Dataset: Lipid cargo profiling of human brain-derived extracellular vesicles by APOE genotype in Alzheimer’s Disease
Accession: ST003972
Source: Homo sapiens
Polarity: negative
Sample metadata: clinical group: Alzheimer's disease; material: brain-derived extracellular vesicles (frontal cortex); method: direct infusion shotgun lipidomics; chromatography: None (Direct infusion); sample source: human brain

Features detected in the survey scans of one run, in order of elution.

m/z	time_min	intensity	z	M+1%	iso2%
824.938	2.05	1.1e5	-	-	-
850.932	2.05	1.0e5	-	-	-
841.935	2.05	1.0e5	-	-	-
935.672	2.05	9.9e4	-	-	-
883.929	2.05	9.5e4	-	-	-
818.549	2.05	9.0e4	-	-	-
783.934	2.05	8.4e4	-	-	-
589.498	2.05	8.4e4	-	-	-
770.938	2.05	8.1e4	-	-	-
900.526	2.05	7.7e4	-	-	-
886.925	2.05	7.2e4	-	-	-
893.433	2.06	1.2e5	-	-	-
826.559	2.06	1.0e5	-	-	-
898.510	2.06	9.9e4	-	-	-
830.520	2.06	9.1e4	-	-	-
651.950	2.06	8.5e4	-	-	-
723.499	2.06	8.1e4	-	-	-
626.447	2.06	8.1e4	-	-	-
771.519	2.06	7.7e4	-	-	-
722.511	2.06	7.0e4	-	-	-
778.904	2.06	6.5e4	-	-	-
652.953	2.06	6.0e4	-	-	-
710.448	2.07	1.3e5	-	-	-
791.941	2.07	1.2e5	-	-	-
859.431	2.07	1.1e5	2	166	-
959.425	2.07	1.0e5	-	-	-
856.932	2.07	9.9e4	-	-	-
778.518	2.07	9.8e4	-	-	-
854.522	2.07	9.0e4	-	-	-
949.531	2.07	8.7e4	-	-	-
737.495	2.07	8.2e4	-	-	-
819.520	2.07	7.8e4	-	-	-
739.005	2.07	6.9e4	-	-	-
909.428	2.08	1.3e5	-	-	-
843.597	2.08	1.3e5	-	-	-
685.611	2.08	1.2e5	-	-	-
724.487	2.08	1.1e5	-	-	-
900.928	2.08	1.1e5	-	-	-
697.611	2.08	1.0e5	-	-	-
774.939	2.08	1.0e5	-	-	-
668.577	2.08	1.0e5	-	-	-
809.434	2.08	9.9e4	-	-	-
973.786	2.08	9.9e4	-	-	-
807.552	2.08	9.9e4	-	-	-
681.580	2.08	8.6e4	-	-	-
757.504	2.08	8.4e4	-	-	-
851.565	2.08	8.4e4	-	-	-
867.933	2.08	8.2e4	-	-	-
703.521	2.08	8.2e4	-	-	-
840.537	2.08	7.5e4	-	-	-
943.805	2.08	7.0e4	-	-	-
656.512	2.08	6.4e4	-	-	-
809.518	2.09	1.2e5	-	-	-
551.957	2.09	7.9e4	-	-	-
832.645	2.09	7.5e4	-	-	-
901.629	2.09	6.7e4	-	-	-
658.573	2.10	7.6e4	-	-	-
586.961	2.10	5.9e4	-	-	-
876.937	2.13	1.0e5	-	-	-
627.477	2.13	5.8e4	-	-	-
974.924	2.14	1.0e5	-	-	-
943.430	2.14	9.6e4	-	-	-
956.925	2.14	6.5e4	-	-	-
627.533	2.15	8.1e4	-	-	-
798.531	2.15	7.8e4	-	-	-
842.629	2.15	7.2e4	-	-	-
677.450	2.15	7.1e4	-	-	-
681.505	2.15	6.7e4	-	-	-
756.520	2.15	6.6e4	-	-	-
865.576	2.15	8.6e4	-	-	-
769.572	2.15	8.3e4	-	-	-
742.334	2.15	7.5e4	-	-	-
851.564	2.15	6.8e4	-	-	-
833.931	2.15	6.3e4	-	-	-
857.933	2.15	6.0e4	-	-	-
591.952	2.17	1.2e5	-	-	-
851.640	2.17	7.8e4	-	-	-
907.929	2.17	6.2e4	-	-	-
787.570	2.20	1.2e5	-	-	-
858.626	2.20	8.4e4	-	-	-
870.551	2.20	7.2e4	-	-	-
752.502	2.20	6.6e4	-	-	-
904.932	2.20	6.2e4	-	-	-
886.925	2.20	6.0e4	-	-	-
739.511	2.21	1.0e5	-	-	-
924.930	2.21	1.0e5	-	-	-
650.369	2.21	9.7e4	-	-	-
763.571	2.21	8.6e4	-	-	-
622.373	2.21	8.1e4	-	-	-
863.615	2.21	7.7e4	-	-	-
631.509	2.21	7.7e4	-	-	-
830.520	2.21	7.6e4	-	-	-
807.538	2.21	7.3e4	-	-	-
847.664	2.21	6.6e4	-	-	-
861.897	2.21	5.6e4	-	-	-
890.934	2.22	9.1e4	-	-	-
627.454	2.22	9.0e4	-	-	-
960.938	2.22	8.8e4	-	-	-
603.477	2.22	8.7e4	-	-	-
930.636	2.22	8.5e4	-	-	-
